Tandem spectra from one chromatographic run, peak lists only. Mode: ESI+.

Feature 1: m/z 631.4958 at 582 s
324.2027	3;
362.1882	6;
418.2483	25;
419.2542	7;
474.3112	100;
475.3165	29;
476.3212	5;
530.3762	66;
531.3784	24;
532.3823	5;
586.4344	30;
587.4392	14

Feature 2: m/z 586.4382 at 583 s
105.0758	6;
161.1306	5;
212.1608	5;
230.0971	5;
279.1138	6;
342.2156	6;
362.1859	27;
363.1935	6;
418.2513	57;
419.2513	20;
427.2518	8;
428.2511	8;
474.3108	100;
475.3180	44;
476.3400	6;
530.3695	33;
531.3737	16;
572.4583	6

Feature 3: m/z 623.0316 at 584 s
287.9459	9;
289.9443	7;
300.3239	16;
331.9549	19;
333.9521	6;
351.9565	10;
393.9691	23;
413.9774	17;
415.9743	15;
455.9865	26;
457.9831	7;
475.9957	20;
477.9890	50;
540.0049	100;
541.0093	10;
558.0165	25;
620.7047	93;
623.0343	99

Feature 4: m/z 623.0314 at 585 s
287.9419	6;
300.3221	17;
329.9588	7;
331.9510	9;
351.9585	13;
393.9699	25;
413.9738	13;
415.9688	11;
455.9860	19;
457.9785	6;
475.9926	29;
477.9868	38;
478.9890	7;
540.0070	89;
541.0120	11;
558.0152	35;
620.7047	100;
623.0311	82

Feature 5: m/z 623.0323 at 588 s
289.9443	9;
300.3270	16;
331.9540	10;
351.9609	8;
353.9528	8;
393.9691	25;
413.9756	13;
415.9740	18;
455.9838	18;
457.9821	8;
475.9976	14;
477.9880	35;
478.9874	7;
540.0052	100;
541.0109	13;
558.0133	30;
620.7049	92;
623.0322	79

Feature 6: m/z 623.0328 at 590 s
204.9753	6;
289.9477	8;
300.3265	18;
331.9559	14;
393.9689	22;
413.9729	17;
415.9709	9;
455.9872	15;
457.9844	5;
475.9957	22;
477.9879	33;
540.0057	81;
541.0052	15;
558.0183	26;
620.6382	9;
620.7056	100;
621.4192	5;
623.0317	78

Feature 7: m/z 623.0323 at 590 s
289.9445	7;
300.3245	16;
331.9502	10;
333.9460	5;
352.9404	6;
353.9522	4;
393.9700	18;
413.9741	10;
415.9749	14;
455.9834	16;
457.9823	5;
475.9918	20;
477.9877	27;
540.0049	74;
541.0062	10;
558.0143	28;
620.7047	100;
623.0314	59

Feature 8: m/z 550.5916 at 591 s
267.2691	7;
268.2682	5;
272.2913	6;
284.3332	2;
296.3288	9;
300.3204	3;
338.3765	4;
340.3854	2;
341.2618	3;
356.3872	19;
357.3716	3;
394.4427	2;
489.4543	2;
534.5889	3;
547.3717	2;
548.5715	3;
548.6141	5;
550.5902	100

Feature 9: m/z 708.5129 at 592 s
123.1212	13;
135.1239	8;
170.1202	8;
249.1277	7;
299.1995	8;
300.2461	8;
407.2774	8;
439.1966	35;
440.2039	10;
495.2654	100;
496.2652	22;
551.3220	92;
552.3260	37;
553.3376	16;
607.3891	88;
608.4039	14;
663.4507	14;
706.6259	12

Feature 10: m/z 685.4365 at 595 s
107.0932	5;
197.0641	3;
197.1167	3;
264.2675	3;
282.2718	11;
300.2883	3;
318.3006	3;
347.2904	4;
349.2144	3;
393.3155	4;
441.2231	3;
547.3089	3;
603.4380	3;
629.3708	9;
630.3702	4;
648.6096	4;
666.6666	3;
685.4332	100

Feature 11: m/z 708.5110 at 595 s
283.3316	5;
383.1317	7;
439.2009	33;
440.2177	13;
441.2038	7;
464.2417	5;
495.2639	59;
496.2695	19;
497.2861	5;
551.3289	100;
552.3276	15;
553.3355	10;
591.3640	8;
607.3901	43;
608.3972	13;
609.4153	8;
663.4550	28;
664.4573	6

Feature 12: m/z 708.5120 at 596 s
95.0893	6;
123.1203	6;
312.1570	6;
377.3185	11;
439.1970	31;
440.2015	15;
495.1833	7;
495.2656	60;
496.2711	20;
551.2516	12;
551.3252	100;
552.3291	35;
553.3362	9;
607.3933	56;
608.3940	15;
609.3951	8;
663.4467	16;
664.4537	10

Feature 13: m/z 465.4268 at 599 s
121.1088	3;
172.1202	3;
191.1037	3;
243.1092	4;
296.3302	5;
298.3057	3;
300.3363	3;
338.3798	4;
340.3918	3;
383.9847	3;
447.4211	3;
465.4228	100

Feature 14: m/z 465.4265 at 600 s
102.1034	4;
143.1088	4;
184.2073	3;
284.3336	6;
312.3304	3;
338.3703	3;
356.3565	4;
356.3989	3;
371.1813	4;
406.3987	3;
422.9101	3;
431.2271	3;
447.2179	3;
462.3697	4;
465.4284	100

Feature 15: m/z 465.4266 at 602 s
123.0770	4;
171.1398	5;
211.0424	4;
212.2408	7;
236.1575	5;
267.2634	5;
295.1137	4;
295.1750	5;
296.3342	11;
297.2399	5;
320.3418	4;
354.4050	5;
435.2280	6;
463.4485	4;
465.4275	100

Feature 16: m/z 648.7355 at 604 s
102.0923	3;
107.0951	3;
250.2580	3;
261.2247	3;
324.3694	3;
325.2585	3;
340.3964	4;
341.4112	4;
347.2090	3;
364.3904	3;
535.3331	19;
536.3403	12;
537.3525	3;
538.3426	4;
591.3954	10;
592.3942	3;
646.7269	17;
648.7341	100

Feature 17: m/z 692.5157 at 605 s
117.9558	5;
124.0920	5;
300.2848	5;
319.1110	5;
354.3756	5;
467.3741	6;
479.2662	11;
535.3335	100;
536.3309	36;
537.3091	17;
591.3964	82;
592.3949	25;
593.3927	17;
647.4600	25;
648.4594	26;
649.4581	7;
650.4311	5;
658.3435	5

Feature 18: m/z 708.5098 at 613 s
383.1409	3;
439.2036	11;
440.2076	3;
495.2644	81;
496.2684	23;
497.2705	4;
551.3258	100;
552.3294	31;
553.3348	7;
607.3900	80;
608.3942	31;
609.3987	7;
663.4510	46;
664.4568	19;
665.4578	5

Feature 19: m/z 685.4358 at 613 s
553.3396	1;
685.4344	100

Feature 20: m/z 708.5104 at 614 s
383.1385	3;
439.2018	17;
440.2063	3;
495.2648	89;
496.2682	26;
497.2723	5;
551.3273	100;
552.3309	35;
553.3347	7;
607.3907	85;
608.3931	34;
609.3965	8;
663.4526	51;
664.4563	23;
665.4600	5

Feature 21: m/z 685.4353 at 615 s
685.4354	100

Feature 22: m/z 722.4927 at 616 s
439.2015	10;
440.2043	3;
495.2650	54;
496.2678	18;
497.2701	3;
551.3279	52;
552.3310	20;
553.3348	4;
607.3904	38;
608.3931	15;
609.3959	3;
663.4526	21;
664.4537	8;
665.4566	2;
685.4352	100;
686.4398	8

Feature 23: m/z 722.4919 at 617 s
439.2023	7;
495.2652	35;
496.2684	12;
551.3276	39;
552.3316	14;
553.3330	3;
607.3922	28;
608.3945	12;
609.3964	2;
663.4539	14;
664.4595	5;
685.4362	100;
686.4402	6

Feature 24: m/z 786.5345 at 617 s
122.0996	4;
123.0971	8;
124.0911	100;
125.0876	12;
184.0730	5;
495.2641	15;
496.2708	4;
551.3279	16;
552.3317	8;
607.3908	9;
608.3868	4;
609.4055	3;
663.4541	7;
664.4543	3

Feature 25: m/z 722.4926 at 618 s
439.2021	4;
495.2642	23;
496.2709	6;
551.3268	23;
552.3315	5;
607.3898	14;
608.3939	7;
663.4534	6;
664.4465	3;
685.4346	100;
686.4364	7

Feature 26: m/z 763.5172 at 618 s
98.0793	9;
100.1181	3;
101.0761	100;
102.0783	11;
102.0963	3;
102.1338	67;
103.1374	16;
120.9731	4;
123.1022	3;
146.9824	3;
167.1056	3;
184.0714	4;
263.2417	4;
307.2320	2;
395.3588	3;
431.2821	2;
607.3914	5;
664.3123	3

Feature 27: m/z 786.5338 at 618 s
123.0986	5;
124.0907	100;
125.0898	17;
184.0741	8;
495.2675	6;
496.2631	3;
551.3257	12;
552.3248	3;
607.3862	7;
608.3979	3;
663.4562	4;
664.4567	2

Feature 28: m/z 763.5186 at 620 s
97.0758	3;
98.0770	6;
100.1184	7;
101.0562	5;
101.0767	100;
102.0781	12;
102.1330	82;
103.1386	9;
109.1046	3;
140.1081	3;
164.0105	10;
167.1196	3;
184.0739	7;
212.2383	3;
245.1870	4;
607.3810	4;
703.3544	3;
706.6191	3

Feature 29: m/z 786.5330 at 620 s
123.0965	4;
124.0911	100;
125.0881	20;
184.0755	12;
495.2610	9;
496.2755	2;
551.3318	9;
552.3345	4;
607.3929	6;
608.3879	6;
663.4614	7;
664.4431	3;
720.6463	9;
721.6451	5

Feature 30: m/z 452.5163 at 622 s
199.2321	2;
200.2372	4;
223.0934	2;
228.2724	3;
230.2218	2;
281.1352	2;
282.3152	2;
284.3270	4;
285.3177	2;
285.3399	3;
286.8245	2;
296.3193	2;
300.3227	18;
301.3295	3;
340.3911	2;
357.4003	2;
408.4141	2;
452.5174	100

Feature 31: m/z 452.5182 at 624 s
123.0440	1;
229.1423	2;
282.3188	2;
284.3308	4;
300.3215	13;
301.3162	1;
310.3514	1;
314.8111	2;
326.3678	2;
338.3828	3;
345.9445	2;
356.3878	5;
357.3879	3;
384.4205	2;
395.3731	2;
452.5152	100

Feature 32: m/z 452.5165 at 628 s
119.0139	1;
187.0291	2;
200.2377	3;
282.3088	1;
283.3207	4;
284.3376	2;
285.3296	3;
296.3325	3;
300.2859	1;
300.3264	10;
309.2750	2;
324.3179	1;
339.1960	1;
350.3738	2;
356.3912	3;
357.3572	1;
394.4454	2;
452.5173	100

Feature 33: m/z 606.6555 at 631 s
267.2699	5;
282.3158	5;
284.3250	5;
296.3268	16;
297.3172	4;
299.3133	5;
300.3260	6;
323.3261	5;
324.2858	4;
324.3653	4;
328.3556	9;
352.3943	12;
353.4201	4;
354.3652	4;
356.3869	5;
590.6800	4;
604.6582	6;
606.6519	100

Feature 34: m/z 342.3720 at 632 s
114.1314	4;
153.0923	4;
170.1902	4;
186.2336	3;
194.0601	4;
207.1069	3;
212.2405	6;
240.2719	6;
241.2639	4;
254.2826	31;
256.2891	4;
272.2938	23;
273.2928	3;
274.3029	5;
277.0687	3;
282.3210	8;
310.3473	7;
340.3938	100

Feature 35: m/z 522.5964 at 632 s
239.2420	10;
267.2539	5;
268.2291	6;
268.2742	9;
268.3001	8;
269.3069	9;
270.3159	10;
272.2908	8;
296.3303	33;
309.3203	6;
328.3554	5;
352.3586	11;
356.3831	7;
370.3629	17;
431.3246	5;
506.5544	7;
520.5884	12;
522.5939	100

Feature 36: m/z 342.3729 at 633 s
184.1947	3;
207.0657	3;
212.2417	5;
226.2506	4;
244.1971	3;
254.2831	34;
255.2912	6;
256.2945	8;
272.2963	22;
273.3088	3;
283.3184	3;
298.1618	3;
299.1824	3;
310.3407	5;
311.3488	8;
340.3933	100

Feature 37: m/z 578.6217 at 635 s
151.0810	5;
152.1682	5;
184.2078	4;
268.3029	12;
270.2912	4;
282.2794	6;
282.3210	8;
284.3239	7;
296.3217	7;
300.3243	42;
324.3561	4;
437.4101	4;
450.4611	4;
521.2427	5;
575.3974	9;
576.4195	6;
576.6352	9;
578.6221	100

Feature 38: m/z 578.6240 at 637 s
150.1332	4;
208.2146	6;
267.2741	6;
282.2714	4;
294.3083	5;
299.3024	5;
300.3244	27;
312.3618	6;
323.3292	6;
324.3609	6;
326.3914	4;
351.2290	5;
538.4055	4;
541.5273	4;
563.6320	5;
575.4028	7;
576.6505	8;
578.6290	100

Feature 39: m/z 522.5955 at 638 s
95.0906	8;
97.1084	4;
109.1060	6;
236.0869	4;
252.1045	4;
267.2692	10;
268.2979	29;
270.3154	4;
271.3210	5;
284.3245	5;
296.3326	10;
300.3173	12;
352.3570	10;
356.3875	6;
370.3721	14;
506.5528	4;
520.6011	4;
522.5918	100

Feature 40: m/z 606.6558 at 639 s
102.1342	3;
210.2348	3;
254.2894	3;
284.3312	9;
296.3203	11;
297.3251	4;
323.3309	5;
324.3248	5;
328.3600	9;
329.3480	3;
338.3834	3;
352.4079	4;
356.3933	5;
495.3131	3;
590.6615	3;
604.4380	3;
604.6258	6;
606.6570	100

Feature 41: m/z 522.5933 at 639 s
217.1690	4;
239.2312	6;
267.2768	4;
268.2660	6;
268.3009	14;
270.2733	5;
270.3170	11;
272.3013	4;
282.3210	4;
296.3305	11;
297.3320	5;
340.3824	5;
352.3600	16;
353.3629	12;
370.3692	5;
507.5684	4;
520.5833	14;
522.5930	100

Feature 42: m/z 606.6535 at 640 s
121.1100	5;
209.0765	4;
267.2636	5;
282.3140	10;
296.3267	10;
300.3231	5;
323.3251	6;
328.3140	7;
328.3565	22;
329.3624	6;
340.3960	7;
352.3983	11;
353.3902	7;
590.6622	8;
603.4893	4;
604.6261	6;
604.6749	5;
606.6546	100

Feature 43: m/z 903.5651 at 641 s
460.2234	17;
492.2562	20;
493.2450	6;
505.2245	16;
515.2509	9;
519.2385	34;
520.2447	100;
521.2473	16;
548.2800	22;
549.2762	8;
575.2680	21;
606.2827	87;
607.2779	23;
608.2888	8;
635.2910	11;
886.5574	28;
887.5628	7;
903.5658	69

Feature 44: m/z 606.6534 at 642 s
99.0893	4;
104.0791	4;
267.2620	7;
287.3157	4;
296.3330	11;
297.3363	9;
324.3347	6;
328.3601	7;
341.3987	4;
352.3922	8;
353.3976	8;
377.1826	4;
447.2383	4;
589.6447	4;
590.6572	8;
603.4387	5;
604.6832	8;
606.6536	100

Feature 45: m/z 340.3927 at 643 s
167.0582	2;
175.1088	2;
198.2343	3;
239.1288	3;
254.2857	14;
264.1568	3;
272.2978	11;
301.0860	3;
340.3926	100

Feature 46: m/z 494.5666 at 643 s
111.1244	5;
149.0276	4;
214.2462	6;
242.2841	4;
268.2950	7;
284.3352	8;
300.3235	4;
301.3330	4;
308.8136	4;
322.3408	4;
325.1839	4;
325.8297	4;
336.2016	4;
336.7955	6;
363.7856	6;
441.2094	4;
492.5442	10;
494.5596	100

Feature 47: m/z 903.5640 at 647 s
109.1049	5;
473.2291	9;
487.2451	6;
492.2448	5;
515.2452	24;
516.2511	7;
519.2526	6;
575.2651	61;
576.2632	20;
577.3015	5;
660.2908	5;
661.2057	4;
661.3011	100;
662.3063	43;
663.3080	9;
871.5467	5;
886.5732	4;
903.5536	21

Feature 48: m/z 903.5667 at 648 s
142.9829	6;
276.1958	7;
397.2864	5;
459.2216	10;
460.2171	5;
462.2268	5;
515.2370	18;
516.2417	11;
520.2338	9;
547.2722	9;
575.2653	72;
576.2662	22;
593.2723	6;
594.2681	6;
661.3030	100;
662.3044	43;
663.3107	14;
903.5574	22

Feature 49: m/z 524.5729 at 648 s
267.2728	15;
268.3001	22;
270.2765	8;
270.3098	7;
296.3317	10;
297.3345	8;
298.3083	8;
300.3246	13;
336.3562	8;
352.3596	22;
353.3573	7;
354.3732	22;
370.3832	17;
371.3602	8;
506.5696	8;
521.3482	7;
522.5988	100;
524.5722	50

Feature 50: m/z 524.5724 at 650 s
267.2663	11;
268.3033	9;
284.3317	19;
296.3338	16;
297.3311	11;
300.3250	10;
301.3224	8;
328.3579	10;
336.3580	11;
352.3611	25;
353.3625	10;
354.3710	15;
356.3782	10;
357.3860	8;
370.3776	15;
506.5690	14;
522.5858	100;
524.5750	70

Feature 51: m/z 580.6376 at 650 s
169.1648	5;
215.0524	6;
254.2811	7;
270.3149	8;
282.3139	12;
283.3325	5;
284.3450	5;
300.3248	36;
323.2569	5;
323.3385	6;
326.3807	7;
338.3840	12;
341.2030	6;
426.4123	5;
516.3896	7;
562.6186	6;
578.6501	100;
580.6351	59

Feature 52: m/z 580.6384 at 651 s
216.2366	7;
242.2954	5;
268.2979	6;
282.2791	8;
282.3212	10;
284.3398	7;
295.3038	6;
296.3217	6;
300.2934	8;
300.3285	32;
324.3676	7;
326.3799	6;
338.3768	15;
356.3880	7;
384.4264	8;
577.6312	5;
578.6328	100;
580.6359	52

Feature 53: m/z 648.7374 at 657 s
181.0870	2;
209.1221	4;
233.1120	3;
263.1127	3;
290.1607	3;
328.3552	3;
356.3856	4;
380.9947	2;
455.2165	4;
491.3263	3;
562.6296	3;
599.5262	3;
646.6732	3;
646.7280	13;
648.7345	100

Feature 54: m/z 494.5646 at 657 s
209.0226	4;
242.2826	5;
244.3056	4;
300.3275	7;
333.1598	4;
336.8022	4;
354.8154	4;
399.8141	4;
409.8018	4;
418.1920	4;
419.2361	4;
492.5448	9;
494.5633	100

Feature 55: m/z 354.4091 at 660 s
114.1317	1;
282.3138	3;
300.2777	1;
300.3271	23;
301.3315	3;
310.3448	1;
354.4084	100

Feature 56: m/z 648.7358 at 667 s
224.2428	3;
284.3365	3;
285.2991	3;
340.3945	4;
356.3884	5;
425.1543	3;
565.2451	3;
610.0609	3;
646.7245	9;
648.7341	100

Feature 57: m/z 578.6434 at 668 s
256.2988	15;
268.2977	22;
282.2807	33;
282.3149	16;
283.3230	15;
284.3304	30;
295.3021	25;
296.3224	25;
298.3500	18;
300.3250	100;
309.1461	16;
311.1830	19;
312.3594	25;
338.3735	34;
342.3688	16;
426.4612	31;
511.3206	15;
576.6334	30

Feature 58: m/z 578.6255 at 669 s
267.2635	27;
271.3129	24;
282.3253	28;
284.3359	28;
295.1478	25;
295.2885	27;
296.2961	29;
296.3317	36;
300.3289	100;
312.3211	23;
314.3473	24;
323.3246	25;
324.1564	25;
324.3483	35;
328.3786	21;
339.3796	23;
352.3906	48;
576.6531	87

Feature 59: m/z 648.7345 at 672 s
111.1147	3;
171.1211	5;
240.2267	4;
270.3105	4;
293.1274	4;
314.3475	4;
321.1096	4;
322.3513	3;
326.3734	3;
327.3376	4;
340.3907	3;
342.3586	3;
347.2213	4;
380.3845	4;
473.2918	4;
634.6191	4;
646.7262	17;
648.7344	100

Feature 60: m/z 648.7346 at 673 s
111.1238	5;
263.1197	4;
276.2633	4;
282.2827	4;
285.3012	4;
300.2828	6;
310.3482	4;
324.3299	5;
326.3781	6;
340.3566	4;
341.3948	4;
373.1885	3;
394.3597	4;
445.2475	4;
645.4644	3;
646.7129	4;
648.7357	100

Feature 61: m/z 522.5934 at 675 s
226.2174	4;
239.2388	7;
242.2837	8;
267.2628	9;
268.2967	32;
269.3010	7;
270.3123	8;
271.1025	4;
296.3286	13;
323.3291	12;
328.3566	10;
352.3981	6;
356.3944	5;
370.3616	5;
370.4077	5;
506.5522	6;
520.5811	14;
522.5937	100

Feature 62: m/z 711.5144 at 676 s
335.9649	4;
339.2813	18;
439.1862	6;
495.2610	22;
496.2721	8;
551.3036	8;
551.3536	6;
552.3352	10;
554.3503	5;
607.3960	13;
608.3986	5;
643.5251	100;
644.5286	48;
645.5306	17;
664.4641	7;
665.9650	5;
709.1514	5;
709.1746	6

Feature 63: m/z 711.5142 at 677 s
109.1043	5;
339.2848	9;
340.2918	6;
383.1446	5;
495.2616	22;
496.2641	14;
497.2437	8;
551.3268	12;
607.3915	9;
608.3882	5;
609.4023	5;
643.5287	100;
644.5364	23;
645.5464	11;
646.2169	4;
646.5327	6;
709.1694	8;
709.6205	6

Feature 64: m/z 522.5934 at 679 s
212.2430	4;
237.1256	5;
239.2437	6;
268.2963	15;
270.3199	10;
284.3325	8;
296.3275	9;
304.1532	4;
323.3314	9;
328.3556	6;
340.3885	5;
356.3964	5;
370.4114	10;
394.4509	4;
506.5597	4;
507.5786	5;
520.5765	10;
522.5901	100

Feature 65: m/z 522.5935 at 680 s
95.0918	4;
239.2300	5;
240.2744	4;
254.2939	5;
255.2841	4;
268.3029	21;
296.3361	11;
300.3219	5;
323.3270	7;
324.3376	4;
328.3622	11;
329.3544	4;
352.3524	5;
370.3785	5;
506.5489	6;
520.5542	5;
520.5900	6;
522.5940	100

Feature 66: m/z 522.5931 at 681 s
239.2326	4;
240.2377	5;
268.2971	10;
270.3140	9;
271.3065	4;
282.3156	5;
284.3347	6;
286.3120	4;
296.3369	13;
323.3290	9;
324.3693	5;
328.3565	24;
356.3842	13;
370.3699	5;
370.4037	6;
506.5661	12;
520.5727	11;
522.5942	100

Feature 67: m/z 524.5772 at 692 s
95.0917	7;
149.1370	14;
212.2404	8;
239.2394	8;
240.2427	12;
267.2694	10;
268.3081	22;
284.3309	7;
296.3326	19;
297.3397	11;
298.3359	10;
328.3540	16;
338.3687	7;
356.3941	11;
370.4041	25;
371.4037	11;
522.5911	100;
524.5715	71

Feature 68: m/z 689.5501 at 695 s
107.0895	2;
124.0881	2;
148.0896	2;
169.1571	2;
365.2781	4;
433.3080	100;
434.2463	3;
434.3092	25;
435.2350	2;
435.3137	8;
686.4353	5;
687.4470	7;
689.5526	26

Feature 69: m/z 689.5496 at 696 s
95.0909	2;
123.1205	2;
195.0965	3;
256.2110	2;
378.3118	3;
388.3069	2;
405.2898	2;
433.2435	3;
433.3074	100;
434.3101	48;
435.3160	6;
453.3275	4;
657.5786	2;
671.5356	5;
672.5351	2;
686.4496	3;
687.5908	3;
689.5451	34

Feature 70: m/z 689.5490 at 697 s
173.0956	3;
319.2209	2;
370.3647	3;
433.3038	100;
434.3101	39;
435.3076	10;
451.3218	4;
628.5707	2;
671.5270	4;
672.5252	2;
686.4434	8;
687.4261	3;
687.4774	3;
687.6107	2;
689.5463	38

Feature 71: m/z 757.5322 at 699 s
97.0862	6;
122.1016	5;
131.0506	4;
175.1097	5;
184.0677	7;
208.1606	4;
225.0440	5;
433.2506	7;
433.3034	100;
434.2531	5;
434.3067	19;
435.3091	9;
674.5822	5;
689.5262	28;
690.5556	16;
690.6135	5;
691.5654	5;
757.5360	5

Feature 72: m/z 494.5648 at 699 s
121.1047	4;
123.0467	6;
184.2010	5;
205.1306	5;
208.1053	5;
216.2253	5;
240.2625	10;
242.2859	7;
268.2716	5;
268.3115	8;
271.3365	5;
284.3236	8;
320.1400	6;
337.8095	5;
347.2340	4;
395.2265	5;
492.5395	8;
494.5626	100

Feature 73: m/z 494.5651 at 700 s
105.0759	4;
209.0253	4;
228.2688	4;
242.2915	6;
253.1377	4;
280.2992	5;
282.3229	5;
284.3327	14;
291.1653	5;
300.3239	10;
301.3254	4;
323.1864	5;
343.8281	4;
359.8216	4;
415.3095	4;
494.5638	100

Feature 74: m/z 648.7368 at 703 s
141.0544	4;
163.0789	4;
277.1353	4;
298.3120	5;
313.1709	4;
323.3342	4;
340.3794	4;
366.4312	5;
376.1668	4;
382.3611	5;
441.3023	5;
583.5476	4;
646.6999	8;
648.7356	100

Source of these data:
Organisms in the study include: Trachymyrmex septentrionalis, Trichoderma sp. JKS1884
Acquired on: maXis
Time: day 0
Material: ants
Treatment: untreated (dry)
Extract: dichloromethane:methanol 2:1
Title: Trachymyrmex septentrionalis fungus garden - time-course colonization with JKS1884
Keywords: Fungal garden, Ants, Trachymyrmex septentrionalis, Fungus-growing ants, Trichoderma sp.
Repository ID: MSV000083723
